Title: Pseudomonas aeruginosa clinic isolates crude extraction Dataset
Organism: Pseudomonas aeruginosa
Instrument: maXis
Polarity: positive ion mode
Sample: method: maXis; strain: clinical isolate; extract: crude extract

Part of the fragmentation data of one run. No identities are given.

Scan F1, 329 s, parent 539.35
peaks <- data.frame(mz_values = c(268.16, 270.18, 271.18, 272.19, 273.20, 274.17, 282.14, 284.15, 284.20, 286.17, 330.46, 409.16, 410.16, 410.84),
  intensity_values = c(1, 100, 21, 23, 5, 1, 1, 1, 1, 1, 1, 1, 1, 1))

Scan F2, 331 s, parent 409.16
peaks <- data.frame(mz_values = c(195.44, 204.30, 205.91, 269.00, 274.88, 292.90, 307.75, 311.89, 314.84, 316.84, 321.20, 322.20, 322.31, 323.22, 327.40, 332.85, 333.85, 335.07, 336.87, 339.21, 340.22, 341.86, 342.85, 352.86, 357.22, 368.88, 370.86, 409.16),
  intensity_values = c(6, 6, 6, 6, 8, 7, 9, 6, 8, 7, 37, 9, 7, 7, 7, 7, 6, 7, 10, 36, 12, 6, 6, 16, 9, 7, 10, 100))

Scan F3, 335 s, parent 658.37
peaks <- data.frame(mz_values = c(63.66, 70.19, 96.18, 168.00, 171.50, 184.92, 186.08, 192.03, 197.04, 225.43, 251.72, 266.05, 270.18, 271.18, 272.19, 273.20, 274.18, 281.13, 282.13, 283.15, 301.00, 312.15, 333.98, 375.11, 409.17, 432.80, 454.77, 585.24),
  intensity_values = c(4, 4, 4, 5, 4, 4, 4, 4, 6, 5, 4, 4, 40, 22, 100, 16, 4, 62, 15, 6, 4, 4, 6, 4, 7, 4, 4, 4))

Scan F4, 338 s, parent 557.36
peaks <- data.frame(mz_values = c(80.43, 144.93, 159.06, 216.96, 244.16, 258.73, 270.18, 271.11, 271.18, 271.64, 272.15, 272.19, 272.80, 273.20, 274.17, 274.20, 284.19, 285.20, 286.17, 287.17, 288.19, 289.19, 290.19, 292.16, 333.41, 380.19, 380.41, 554.43),
  intensity_values = c(2, 2, 2, 3, 2, 2, 63, 2, 16, 2, 3, 100, 2, 23, 2, 4, 18, 6, 11, 4, 83, 18, 2, 4, 2, 2, 2, 2))

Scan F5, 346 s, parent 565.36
peaks <- data.frame(mz_values = c(111.04, 141.57, 172.43, 229.15, 245.74, 269.81, 270.17, 272.20, 273.19, 274.20, 277.98, 288.19, 289.19, 290.19, 292.16, 293.16, 294.12, 294.17, 295.18, 296.19, 297.29, 310.19, 311.19, 312.18, 385.83, 388.88, 401.68, 492.74),
  intensity_values = c(2, 2, 2, 3, 2, 2, 2, 4, 9, 3, 2, 18, 21, 8, 14, 3, 2, 100, 17, 6, 2, 2, 2, 5, 2, 3, 2, 2))

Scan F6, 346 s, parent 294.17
peaks <- data.frame(mz_values = c(57.25, 84.61, 86.80, 95.09, 95.46, 106.38, 112.79, 131.69, 134.83, 158.78, 159.06, 160.07, 162.08, 168.08, 170.05, 172.07, 184.07, 185.08, 196.07, 197.07, 198.08, 210.08, 213.92, 222.92, 225.89, 226.95, 252.41, 281.93),
  intensity_values = c(21, 17, 19, 16, 18, 16, 23, 16, 21, 16, 100, 16, 16, 16, 29, 42, 58, 29, 16, 20, 33, 38, 18, 18, 18, 17, 16, 20))

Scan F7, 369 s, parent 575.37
peaks <- data.frame(mz_values = c(225.44, 285.19, 286.17, 286.21, 287.17, 287.21, 288.19, 288.89, 289.19, 290.19, 313.26),
  intensity_values = c(1, 1, 21, 7, 7, 3, 100, 1, 27, 2, 1))

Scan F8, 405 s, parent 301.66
peaks <- data.frame(mz_values = c(58.29, 70.17, 79.02, 99.02, 104.48, 106.74, 122.33, 123.11, 147.06, 159.07, 172.07, 174.05, 184.99, 185.04, 185.08, 209.08, 210.08, 212.91, 217.93, 225.55, 227.09, 228.10, 231.04, 233.30, 245.10, 246.10, 297.39, 299.21),
  intensity_values = c(21, 22, 23, 22, 22, 24, 22, 21, 26, 21, 25, 48, 22, 23, 25, 47, 33, 22, 25, 22, 100, 37, 30, 23, 22, 26, 21, 24))

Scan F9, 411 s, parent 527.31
peaks <- data.frame(mz_values = c(135.00, 135.11, 141.75, 169.04, 169.10, 173.07, 187.05, 211.12, 212.13, 240.13, 248.88, 270.18, 288.50, 311.91, 315.19, 329.14, 357.18, 358.18, 359.04, 360.18, 381.25, 382.14, 382.25, 411.19, 509.30, 510.30, 511.31, 527.30),
  intensity_values = c(4, 4, 4, 10, 4, 4, 6, 50, 5, 4, 4, 7, 4, 4, 5, 5, 43, 8, 4, 4, 43, 4, 11, 5, 9, 7, 11, 100))

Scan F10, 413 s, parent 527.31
peaks <- data.frame(mz_values = c(111.61, 137.45, 166.96, 169.04, 196.07, 211.12, 212.12, 219.06, 219.11, 228.13, 262.61, 270.18, 354.29, 357.18, 358.18, 366.28, 371.84, 372.82, 373.57, 381.25, 382.25, 383.26, 384.99, 442.70, 478.79, 510.31, 525.33, 527.30),
  intensity_values = c(6, 7, 7, 9, 6, 42, 9, 7, 6, 12, 7, 8, 6, 64, 15, 6, 7, 7, 7, 53, 8, 8, 7, 6, 7, 9, 8, 100))

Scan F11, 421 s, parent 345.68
peaks <- data.frame(mz_values = c(85.20, 135.11, 149.63, 178.01, 179.97, 192.95, 197.98, 215.98, 224.11, 225.96, 228.96, 233.09, 235.84, 239.23, 252.86, 254.86, 255.09, 256.88, 256.96, 259.08, 265.13, 274.13, 284.19, 291.10, 307.27, 311.11, 335.04, 343.23),
  intensity_values = c(35, 34, 35, 35, 54, 65, 37, 36, 36, 41, 35, 39, 46, 38, 40, 34, 100, 34, 39, 35, 34, 35, 46, 52, 39, 37, 37, 77))

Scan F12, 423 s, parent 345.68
peaks <- data.frame(mz_values = c(102.30, 107.08, 111.05, 135.11, 135.99, 174.97, 175.06, 175.97, 177.96, 181.10, 183.72, 192.06, 197.98, 206.55, 215.99, 219.33, 243.90, 255.08, 269.90, 273.10, 291.11, 292.11, 320.89, 327.16, 328.92, 336.04, 343.23, 345.74),
  intensity_values = c(22, 24, 23, 37, 22, 29, 22, 38, 29, 25, 32, 23, 24, 27, 23, 23, 26, 73, 25, 49, 40, 24, 50, 23, 24, 37, 100, 23))

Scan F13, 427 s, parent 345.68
peaks <- data.frame(mz_values = c(73.79, 83.26, 112.01, 129.05, 146.83, 162.05, 179.07, 191.17, 192.95, 201.07, 205.05, 217.03, 230.92, 232.11, 272.19, 273.09, 281.88, 284.64, 289.15, 291.11, 294.17, 299.90, 300.54, 311.73, 320.30, 320.90, 343.24, 344.08),
  intensity_values = c(25, 23, 28, 22, 30, 22, 23, 27, 23, 30, 25, 28, 24, 24, 27, 27, 30, 23, 23, 37, 23, 23, 23, 25, 23, 29, 100, 23))

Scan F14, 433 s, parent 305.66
peaks <- data.frame(mz_values = c(49.41, 84.12, 86.18, 92.65, 97.06, 112.99, 120.02, 122.21, 129.05, 161.09, 167.07, 170.38, 170.92, 185.01, 192.49, 201.04, 215.88, 227.09, 229.11, 235.09, 236.09, 249.89, 250.85, 253.10, 254.26, 258.91, 268.92, 295.14),
  intensity_values = c(53, 66, 58, 54, 51, 51, 100, 78, 53, 62, 53, 52, 54, 82, 61, 51, 56, 71, 53, 60, 86, 56, 56, 74, 61, 61, 53, 55))

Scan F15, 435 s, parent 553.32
peaks <- data.frame(mz_values = c(131.07, 151.13, 179.24, 185.08, 187.05, 211.12, 237.14, 239.14, 243.07, 251.50, 260.16, 289.29, 296.19, 298.19, 322.14, 383.19, 407.19, 407.26, 408.26, 425.22, 429.82, 476.81, 486.02, 487.45, 535.32, 537.34, 551.33, 553.32),
  intensity_values = c(9, 9, 9, 10, 11, 14, 17, 9, 9, 10, 15, 9, 18, 9, 9, 32, 9, 34, 25, 9, 10, 9, 9, 9, 18, 10, 9, 100))

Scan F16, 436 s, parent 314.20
peaks <- data.frame(mz_values = c(74.47, 88.59, 117.07, 135.48, 146.05, 147.03, 160.06, 161.64, 173.07, 174.05, 175.06, 176.06, 186.05, 188.06, 189.07, 200.07, 202.08, 216.92, 224.90, 232.92, 274.88, 280.85, 281.01, 283.88, 292.93, 294.90, 312.19, 314.20),
  intensity_values = c(9, 8, 12, 9, 15, 8, 8, 8, 8, 18, 100, 37, 29, 28, 12, 9, 13, 8, 11, 10, 8, 8, 8, 13, 9, 13, 11, 84))

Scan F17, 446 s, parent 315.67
peaks <- data.frame(mz_values = c(85.60, 101.76, 105.08, 129.06, 133.50, 144.94, 146.06, 147.06, 161.62, 170.90, 171.74, 175.06, 176.07, 186.04, 188.07, 189.07, 232.13, 235.55, 255.12, 259.23, 268.26, 287.11, 295.21, 295.91, 299.15, 304.18, 310.92, 314.16),
  intensity_values = c(39, 43, 47, 38, 39, 49, 91, 41, 42, 39, 46, 61, 64, 61, 100, 67, 39, 38, 53, 42, 39, 43, 41, 53, 39, 51, 45, 45))

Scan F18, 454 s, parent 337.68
peaks <- data.frame(mz_values = c(60.24, 136.93, 139.51, 141.12, 159.66, 160.06, 192.95, 217.18, 224.91, 228.97, 233.13, 239.09, 242.92, 251.08, 251.93, 257.10, 258.11, 275.12, 276.11, 276.89, 281.16, 284.88, 286.92, 312.92, 319.05, 321.20, 322.22, 331.11),
  intensity_values = c(28, 23, 25, 24, 33, 25, 44, 25, 28, 29, 24, 58, 29, 28, 26, 100, 33, 37, 24, 23, 24, 24, 24, 31, 24, 27, 28, 26))

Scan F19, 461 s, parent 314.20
peaks <- data.frame(mz_values = c(62.01, 74.51, 124.66, 126.53, 130.06, 146.05, 147.06, 156.89, 159.06, 170.06, 170.09, 174.05, 175.06, 176.06, 186.05, 188.06, 189.08, 194.44, 196.72, 201.07, 202.08, 208.71, 226.08, 233.77, 234.90, 241.10, 270.41, 314.20),
  intensity_values = c(13, 12, 12, 12, 12, 25, 18, 12, 11, 11, 14, 33, 62, 24, 16, 44, 13, 12, 15, 20, 11, 12, 19, 14, 12, 15, 12, 100))

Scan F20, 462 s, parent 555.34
peaks <- data.frame(mz_values = c(172.07, 211.09, 211.12, 239.11, 239.15, 244.16, 260.16, 260.96, 262.91, 270.18, 288.97, 293.96, 297.16, 297.20, 298.21, 313.09, 327.10, 345.23, 400.07, 409.29, 425.21, 431.10, 506.78, 537.33, 538.33, 539.33, 540.35, 555.35),
  intensity_values = c(11, 11, 10, 12, 10, 12, 29, 14, 11, 12, 10, 10, 10, 10, 23, 15, 21, 10, 10, 11, 10, 13, 10, 100, 44, 13, 10, 22))

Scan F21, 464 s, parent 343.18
peaks <- data.frame(mz_values = c(82.41, 85.74, 105.77, 118.44, 131.00, 131.61, 147.07, 159.00, 159.06, 160.11, 172.42, 175.05, 179.10, 190.96, 195.91, 200.10, 212.91, 220.06, 222.87, 227.09, 241.08, 247.03, 270.36, 285.15, 293.86, 328.15, 341.25, 343.24),
  intensity_values = c(41, 40, 47, 51, 40, 40, 37, 41, 46, 36, 43, 50, 37, 39, 41, 44, 37, 41, 40, 37, 47, 40, 42, 40, 47, 39, 38, 100))

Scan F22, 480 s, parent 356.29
peaks <- data.frame(mz_values = c(45.46, 73.60, 113.50, 116.07, 121.10, 154.45, 159.00, 167.10, 169.48, 172.07, 179.98, 183.19, 198.20, 214.50, 240.83, 244.13, 260.46, 285.58, 288.66, 290.88, 332.77, 334.20, 337.08, 343.54, 344.42, 354.27, 356.22, 356.29),
  intensity_values = c(5, 5, 6, 8, 6, 7, 5, 7, 5, 6, 7, 6, 7, 6, 6, 6, 5, 6, 7, 6, 6, 6, 6, 6, 6, 11, 6, 100))

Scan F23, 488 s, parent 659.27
peaks <- data.frame(mz_values = c(113.97, 165.12, 183.06, 214.11, 329.91, 343.02, 390.24, 439.74, 465.11, 467.47, 482.78, 487.32, 489.14, 490.43, 503.80, 526.79, 557.47, 582.37, 592.35, 592.76, 615.35, 622.72, 629.79, 632.88, 633.30, 647.20, 659.27, 659.37),
  intensity_values = c(6, 5, 5, 5, 6, 5, 5, 5, 6, 5, 5, 5, 7, 6, 6, 5, 5, 5, 5, 5, 6, 5, 5, 6, 5, 5, 100, 5))

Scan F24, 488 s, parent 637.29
peaks <- data.frame(mz_values = c(150.10, 213.12, 213.14, 245.03, 301.23, 344.76, 346.34, 377.22, 394.09, 416.30, 427.23, 434.32, 443.83, 447.29, 448.96, 449.78, 489.27, 495.41, 499.38, 525.16, 526.17, 581.23, 582.23, 583.23, 592.12, 599.33, 616.23, 637.29),
  intensity_values = c(8, 7, 9, 8, 7, 8, 9, 7, 8, 7, 7, 8, 8, 10, 8, 8, 8, 9, 7, 44, 19, 100, 23, 11, 8, 13, 8, 49))

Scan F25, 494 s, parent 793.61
peaks <- data.frame(mz_values = c(107.91, 134.90, 152.76, 157.90, 206.15, 207.15, 220.16, 221.17, 222.17, 236.16, 241.73, 250.17, 251.18, 257.24, 266.16, 267.17, 294.22, 362.29, 363.29, 406.28, 408.30, 409.31, 410.30, 413.84, 437.18, 470.33, 591.27, 790.44),
  intensity_values = c(7, 7, 7, 7, 9, 9, 13, 100, 25, 14, 7, 91, 13, 12, 47, 11, 7, 27, 7, 13, 32, 12, 8, 7, 8, 7, 8, 8))

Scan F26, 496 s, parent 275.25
peaks <- data.frame(mz_values = c(47.30, 48.94, 49.54, 59.35, 87.08, 90.39, 92.85, 102.06, 107.98, 123.56, 127.57, 130.06, 133.05, 134.82, 146.05, 147.95, 175.06, 175.45, 176.06, 176.09, 186.05, 188.07, 198.05, 203.08, 213.04, 215.31, 262.15, 275.17),
  intensity_values = c(12, 13, 13, 12, 12, 16, 13, 12, 12, 12, 16, 13, 17, 12, 14, 19, 100, 14, 31, 15, 12, 17, 14, 13, 12, 14, 14, 17))

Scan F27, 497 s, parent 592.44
peaks <- data.frame(mz_values = c(57.83, 113.06, 162.29, 254.63, 260.85, 288.19, 295.19, 295.23, 296.19, 298.23, 299.17, 309.17, 313.20, 314.20, 316.11, 331.21, 332.21, 333.22, 349.22, 355.42, 367.23, 404.09, 464.74, 466.23, 571.45, 592.33, 592.40, 592.48),
  intensity_values = c(3, 4, 4, 4, 4, 4, 76, 4, 16, 3, 6, 3, 100, 22, 3, 76, 20, 7, 4, 3, 5, 3, 5, 4, 3, 6, 6, 4))

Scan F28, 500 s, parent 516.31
peaks <- data.frame(mz_values = c(86.53, 142.03, 151.07, 157.42, 172.10, 175.10, 220.13, 241.16, 247.75, 248.12, 249.12, 252.66, 257.40, 260.16, 266.13, 275.22, 282.14, 288.11, 307.27, 316.17, 322.20, 331.20, 344.18, 404.19, 424.47, 456.29, 457.30, 516.31),
  intensity_values = c(6, 5, 5, 6, 5, 10, 5, 5, 6, 22, 11, 6, 6, 13, 15, 5, 5, 8, 6, 6, 8, 6, 6, 19, 5, 39, 17, 100))

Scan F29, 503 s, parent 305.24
peaks <- data.frame(mz_values = c(97.10, 113.09, 130.06, 138.59, 162.05, 169.45, 191.04, 201.95, 212.91, 225.08, 225.38, 230.93, 231.14, 240.24, 245.06, 246.03, 257.02, 260.11, 268.17, 269.12, 270.11, 270.70, 273.07, 284.90, 303.21, 305.15, 305.18, 305.30),
  intensity_values = c(13, 13, 14, 18, 12, 12, 15, 11, 12, 12, 16, 16, 12, 12, 13, 11, 13, 17, 14, 11, 12, 15, 16, 14, 26, 100, 13, 17))

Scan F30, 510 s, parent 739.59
peaks <- data.frame(mz_values = c(64.83, 127.53, 164.00, 178.40, 184.06, 198.70, 260.16, 288.19, 303.20, 376.25, 379.71, 381.29, 382.20, 382.29, 385.20, 399.69, 409.26, 457.44, 475.23, 498.72, 574.83, 588.18, 597.49, 598.50, 617.63, 694.44, 727.35, 737.34),
  intensity_values = c(10, 12, 17, 15, 10, 10, 11, 20, 11, 10, 17, 100, 13, 37, 10, 10, 10, 12, 12, 11, 10, 12, 13, 10, 13, 10, 11, 10))
